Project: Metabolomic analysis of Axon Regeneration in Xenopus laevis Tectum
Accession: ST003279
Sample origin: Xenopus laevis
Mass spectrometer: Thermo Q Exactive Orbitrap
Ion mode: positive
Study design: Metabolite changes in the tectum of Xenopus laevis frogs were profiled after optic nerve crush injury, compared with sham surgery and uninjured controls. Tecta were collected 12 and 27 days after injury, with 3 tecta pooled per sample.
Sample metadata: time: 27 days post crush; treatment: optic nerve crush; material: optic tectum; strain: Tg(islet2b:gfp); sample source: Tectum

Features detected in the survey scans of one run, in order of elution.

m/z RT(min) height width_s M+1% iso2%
123.079 2.59 2.1e5 4 - -
340.393 2.59 2.1e5 4 29 -
119.118 2.59 2.1e5 4 - -
195.149 2.59 2.1e5 4 - -
509.286 2.59 2.1e5 4 - -
121.974 2.59 2.1e5 4 - -
90.977 2.59 2.0e5 5 - -
240.180 2.59 2.0e5 4 - -
631.299 2.59 2.0e5 4 38 -
212.149 2.59 2.0e5 4 - -
127.123 2.59 2.0e5 4 - -
366.291 2.59 2.0e5 4 - -
160.133 2.59 2.0e5 7 - -
331.208 2.59 1.9e5 4 - -
239.148 2.59 1.9e5 4 - -
182.190 2.59 1.9e5 4 - -
198.097 2.59 1.9e5 4 - -
330.315 2.59 1.8e5 4 - -
493.312 2.59 1.8e5 4 30 -
308.242 2.59 1.7e5 4 - -
114.128 2.59 1.7e5 4 - -
761.392 2.59 1.7e5 4 - -
251.185 2.59 1.7e5 4 - -
258.278 2.59 1.7e5 4 - -
543.248 2.59 1.7e5 4 - -
372.258 2.59 1.7e5 4 - -
371.091 2.59 1.7e5 4 - -
215.125 2.59 1.7e5 4 - -
271.274 2.59 1.6e5 4 - -
537.338 2.59 1.6e5 4 - -
685.391 2.59 1.6e5 4 - -
338.260 2.59 1.5e5 4 - -
172.979 2.59 1.5e5 5 - -
133.076 2.59 1.5e5 5 - -
193.181 2.59 1.5e5 6 - -
527.273 2.59 1.4e5 4 - -
129.139 2.59 1.4e5 4 - -
302.284 2.59 1.4e5 4 - -
158.154 2.59 1.4e5 4 - -
228.232 2.59 1.4e5 4 - -
675.325 2.59 1.3e5 4 - -
478.292 2.59 1.3e5 4 - -
172.169 2.59 1.3e5 5 - -
119.085 2.59 1.2e5 4 - -
254.284 2.59 1.2e5 5 - -
568.341 2.59 1.2e5 4 - -
155.118 2.59 1.1e5 4 - -
122.096 2.59 1.1e5 4 - -
255.156 2.59 1.1e5 5 - -
393.285 2.59 1.1e5 4 - -
186.185 2.59 1.1e5 7 - -
150.127 2.59 1.1e5 4 - -
449.286 2.59 1.1e5 4 - -
483.247 2.59 1.1e5 4 - -
202.180 2.59 1.1e5 4 - -
286.273 2.59 1.0e5 5 - -
581.364 2.59 1.0e5 4 - -
719.352 2.59 1.0e5 4 - -
805.417 2.59 1.0e5 4 - -
567.347 2.59 1.0e5 4 - -
240.966 2.59 1.0e5 6 - -
729.417 2.59 1.0e5 4 - -
416.284 2.59 1.0e5 4 - -
280.299 2.59 1.0e5 5 - -
359.222 2.59 9.9e4 6 - -
148.097 2.59 9.8e4 5 - -
330.199 2.59 9.6e4 4 - -
421.316 2.59 9.5e4 4 - -
625.391 2.59 9.5e4 4 - -
387.086 2.59 9.4e4 4 - -
713.334 2.59 9.4e4 5 - -
370.367 2.59 9.4e4 6 - -
165.138 2.59 9.3e4 5 - -
465.260 2.59 9.3e4 5 - -
91.054 2.59 9.2e4 4 - -
268.211 2.59 9.2e4 4 - -
173.078 2.59 9.2e4 4 - -
140.068 2.59 9.0e4 4 - -
571.300 2.59 9.0e4 4 - -
200.237 2.59 9.0e4 4 - -
376.356 2.59 9.0e4 4 - -
336.236 2.59 8.9e4 4 - -
193.133 2.59 8.8e4 4 - -
214.216 2.59 8.8e4 5 - -
656.392 2.59 8.6e4 4 - -
340.357 2.59 8.5e4 3 - -
356.315 2.59 8.4e4 6 - -
303.141 2.59 8.2e4 4 - -
400.305 2.59 8.2e4 4 - -
354.408 2.59 8.2e4 4 - -
653.334 2.59 8.1e4 4 - -
405.260 2.59 8.1e4 5 - -
230.247 2.59 8.0e4 6 - -
801.386 2.59 7.9e4 5 - -
296.242 2.59 7.9e4 7 - -
763.378 2.59 7.9e4 5 - -
276.268 2.59 7.6e4 4 - -
615.325 2.59 7.5e4 4 - -
242.247 2.59 7.4e4 6 - -
303.120 2.59 7.4e4 6 - -
700.419 2.59 7.4e4 4 - -
156.042 2.59 7.4e4 4 - -
155.154 2.59 7.4e4 4 - -
328.320 2.59 7.3e4 5 - -
697.360 2.59 7.1e4 4 - -
134.096 2.59 7.1e4 5 - -
693.407 2.59 7.1e4 4 - -
368.288 2.59 7.0e4 4 - -
285.327 2.65 7.2e4 6 - -
87.092 2.66 1.3e5 4 - -
154.072 2.73 7.0e5 6 - -
784.488 2.73 6.8e5 6 32 -
352.182 2.73 6.7e5 6 16 -
368.424 2.73 6.6e5 5 24 -
348.325 2.73 6.5e5 5 22 -
532.383 2.73 6.4e5 6 28 -
541.261 2.73 6.3e5 5 24 -
116.107 2.73 6.3e5 4 - -
205.079 2.73 6.3e5 4 - -
620.435 2.73 5.9e5 6 36 6
277.104 2.73 5.9e5 4 - -
155.144 2.73 5.8e5 4 - -
393.208 2.73 5.8e5 4 12 -
242.284 2.73 5.7e5 5 - -
497.235 2.73 5.6e5 5 27 -
312.289 2.73 5.6e5 5 22 -
740.462 2.73 5.5e5 6 42 6
132.003 2.73 5.3e5 4 - -
312.362 2.73 5.3e5 6 23 -
159.027 2.73 5.2e5 4 - -
130.159 2.73 5.2e5 5 - -
374.341 2.73 5.2e5 5 23 -
153.138 2.73 5.2e5 4 - -
296.294 2.73 5.2e5 4 - -
610.370 2.73 5.0e5 6 29 23
270.279 2.73 4.9e5 4 - -
340.320 2.73 4.9e5 5 - -
629.313 2.73 4.9e5 5 34 -
175.001 2.73 4.7e5 4 - -
324.150 2.73 4.7e5 6 18 -
144.982 2.73 4.7e5 4 - -
664.461 2.73 4.5e5 6 43 -
585.287 2.73 4.4e5 5 31 -
597.339 2.73 4.3e5 5 25 -
553.313 2.73 4.3e5 5 23 -
337.146 2.73 4.2e5 4 - -
488.357 2.73 4.2e5 6 31 -
566.344 2.73 4.1e5 6 28 33
340.393 2.73 4.1e5 5 14 -
119.118 2.73 4.0e5 4 - -
208.118 2.73 4.0e5 4 - -
366.291 2.73 4.0e5 5 23 35
368.351 2.73 4.0e5 4 - -
313.320 2.73 4.0e5 6 17 -
270.315 2.73 3.9e5 4 - -
437.235 2.73 3.9e5 5 22 -
195.122 2.73 3.9e5 4 - -
481.261 2.73 3.9e5 5 14 -
233.078 2.73 3.6e5 4 - -
285.289 2.73 3.5e5 6 - -
708.487 2.73 3.5e5 6 34 -
299.305 2.73 3.5e5 6 - -
654.396 2.73 3.5e5 6 32 28
215.125 2.73 3.4e5 4 - -
178.072 2.73 3.4e5 6 - -
212.149 2.73 3.4e5 6 - -
271.274 2.73 3.4e5 6 - -
195.149 2.73 3.4e5 4 - -
717.365 2.73 3.4e5 4 28 -
780.457 2.73 3.3e5 6 41 -
91.055 2.73 3.3e5 5 - -
328.232 2.73 3.2e5 6 - -
509.287 2.73 3.2e5 4 - -
587.273 2.73 3.1e5 5 - -
338.260 2.73 3.1e5 5 - -
673.339 2.73 3.1e5 5 37 -
631.300 2.73 3.1e5 4 37 28
641.365 2.73 3.1e5 5 44 -
196.206 2.73 3.0e5 6 - -
648.378 2.73 3.0e5 6 25 -
121.974 2.73 3.0e5 4 - -
198.097 2.73 3.0e5 4 - -
313.198 2.73 3.0e5 4 - -
525.287 2.73 2.9e5 5 23 -
736.431 2.73 2.9e5 6 37 -
522.318 2.73 2.9e5 6 29 38
388.393 2.73 2.8e5 5 31 -
493.312 2.73 2.8e5 5 - -
111.092 2.73 2.8e5 6 - -
330.315 2.73 2.8e5 5 - -
569.313 2.73 2.8e5 6 - -
127.123 2.73 2.8e5 5 - -
698.422 2.73 2.7e5 6 43 26
285.327 2.73 2.7e5 6 - -
239.148 2.73 2.7e5 4 - -
114.128 2.73 2.6e5 4 - -
685.391 2.73 2.6e5 5 33 -
258.278 2.73 2.6e5 5 - -
331.208 2.73 2.6e5 5 - -
240.180 2.73 2.5e5 5 - -
